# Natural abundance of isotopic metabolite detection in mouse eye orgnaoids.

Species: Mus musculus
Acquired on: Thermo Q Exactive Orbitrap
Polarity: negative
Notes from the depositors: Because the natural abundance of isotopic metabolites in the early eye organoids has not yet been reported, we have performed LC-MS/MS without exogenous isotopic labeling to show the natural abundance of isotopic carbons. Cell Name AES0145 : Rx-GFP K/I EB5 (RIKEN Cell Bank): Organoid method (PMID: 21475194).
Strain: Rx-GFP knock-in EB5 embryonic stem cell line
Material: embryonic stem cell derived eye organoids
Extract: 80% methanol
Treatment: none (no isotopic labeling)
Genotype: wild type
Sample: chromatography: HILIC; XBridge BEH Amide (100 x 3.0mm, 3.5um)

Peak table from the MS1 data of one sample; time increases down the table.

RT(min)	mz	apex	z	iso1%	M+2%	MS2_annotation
13.84	88.0408	5.7e6	-	-	-
13.87	60.0170	2.1e6	-	-	-
13.92	141.0123	9.8e5	-	-	-
13.95	119.0169	1.7e6	-	-	-
13.95	179.0380	9.1e5	-	-	-
13.97	89.0249	8.0e7	1	3	-
14.03	61.0203	1.1e6	-	-	-
14.11	92.0351	1.0e7	-	-	-
14.11	61.0179	1.2e6	-	-	-
14.22	88.0409	7.1e6	-	-	-
14.22	91.0510	1.6e6	-	-	-
14.25	89.0249	8.9e7	-	-	-
14.25	92.0350	1.2e7	-	-	-
14.25	105.0381	6.1e6	-	-	-
14.30	251.9615	2.1e6	2	21	-
14.30	281.9721	8.6e5	2	27	-
14.39	92.0350	1.1e7	-	-	-
14.39	88.0409	7.2e6	1	5	-
14.39	60.0171	1.9e6	-	-	-
14.39	131.0906	1.5e6	-	-	-
14.55	91.0510	1.7e6	-	-	-
14.61	131.0906	1.5e6	-	-	-
14.66	154.0622	3.3e6	1	6	-	histidine, C6H9N3O2 [M-H]-
14.77	88.0409	7.8e6	1	5	-
14.77	242.0798	3.2e6	1	8	-	C7H17NO6P-
14.77	91.0510	1.8e6	-	-	-
14.77	131.0906	1.5e6	-	-	-
14.80	168.0431	1.9e6	-	-	-
14.80	60.0170	1.9e6	-	-	-
14.80	89.0224	7.9e5	-	-	-
14.96	89.0248	9.9e7	-	-	-
14.96	92.0350	1.3e7	-	-	-
15.10	89.0248	9.5e7	-	-	-
15.10	61.0202	1.0e6	-	-	-
15.16	134.0472	1.3e6	-	-	-
15.18	105.0381	7.6e6	-	-	-
15.18	91.0510	1.9e6	-	-	-
15.18	131.0906	1.7e6	-	-	-
15.27	89.0248	9.9e7	-	-	-
15.27	92.0350	1.2e7	-	-	-
15.27	60.0171	1.8e6	-	-	-
15.38	89.0249	8.6e7	1	3	-
15.38	131.0906	1.6e6	-	-	-
15.43	88.0409	8.1e6	-	-	-
15.46	89.0220	8.2e5	-	-	-
15.51	60.0170	1.8e6	-	-	-
15.51	131.0906	1.5e6	-	-	-
15.60	92.0350	1.1e7	-	-	-
15.62	105.0381	6.9e6	-	-	-
15.62	90.0283	3.5e6	-	-	-
15.62	91.0510	1.7e6	-	-	-
15.65	61.0201	9.8e5	-	-	-
15.71	61.0179	1.3e6	-	-	-
15.74	118.0509	1.2e6	1	4	-
15.76	89.0249	9.9e7	-	-	-
15.76	88.0409	7.5e6	-	-	-
15.79	131.0906	1.5e6	-	-	-
15.90	92.0350	1.3e7	-	-	-
15.98	91.0510	1.9e6	-	-	-
16.01	105.0381	7.2e6	-	-	-
16.04	88.0409	7.8e6	1	7	-
16.09	89.0222	8.2e5	-	-	-
16.15	61.0180	1.1e6	-	-	-
16.18	89.0249	9.7e7	-	-	-
16.18	88.0409	8.6e6	1	3	-
16.18	105.0381	7.7e6	-	-	-
16.18	91.0510	2.1e6	-	-	-
16.18	131.0906	1.7e6	-	-	-
16.37	131.0906	1.5e6	-	-	-
16.40	105.0381	6.2e6	1	2	-
16.45	118.0509	1.1e6	-	-	-
16.48	92.0350	1.3e7	-	-	-
16.54	89.0248	1.1e8	1	3	-
16.56	89.0220	9.6e5	-	-	-
16.59	92.0351	1.1e7	-	-	-
16.62	60.0171	1.7e6	-	-	-
16.62	61.0194	1.2e6	-	-	-
16.65	131.0906	1.5e6	-	-	-
16.67	92.0350	1.5e7	-	-	-
16.67	105.0381	7.2e6	-	-	-
16.67	89.0277	8.9e5	-	-	-
16.70	89.0248	1.2e8	-	-	-
16.73	88.0409	8.0e6	1	3	-
16.76	118.0509	1.4e6	1	4	-
16.76	61.0179	1.1e6	-	-	-
16.81	105.0381	7.3e6	-	-	-
16.81	90.0282	4.2e6	-	-	-
16.84	92.0350	1.4e7	-	-	-
16.89	88.0409	7.7e6	1	6	-
16.89	91.0509	1.7e6	-	-	-
16.97	92.0350	1.1e7	-	-	-
17.08	61.0197	1.0e6	-	-	-
17.11	89.0248	1.2e8	-	-	-
17.11	173.1043	1.6e7	1	6	-	C6H14N4O2 [M-H]-
17.14	131.0825	1.8e6	1	5	-
17.17	92.0350	1.3e7	-	-	-
17.17	88.0409	7.4e6	-	-	-
17.17	131.0906	1.6e6	-	-	-
17.19	89.0248	1.1e8	-	-	-
17.19	173.1043	1.5e7	1	7	-	C6H14N4O2 [M-H]-
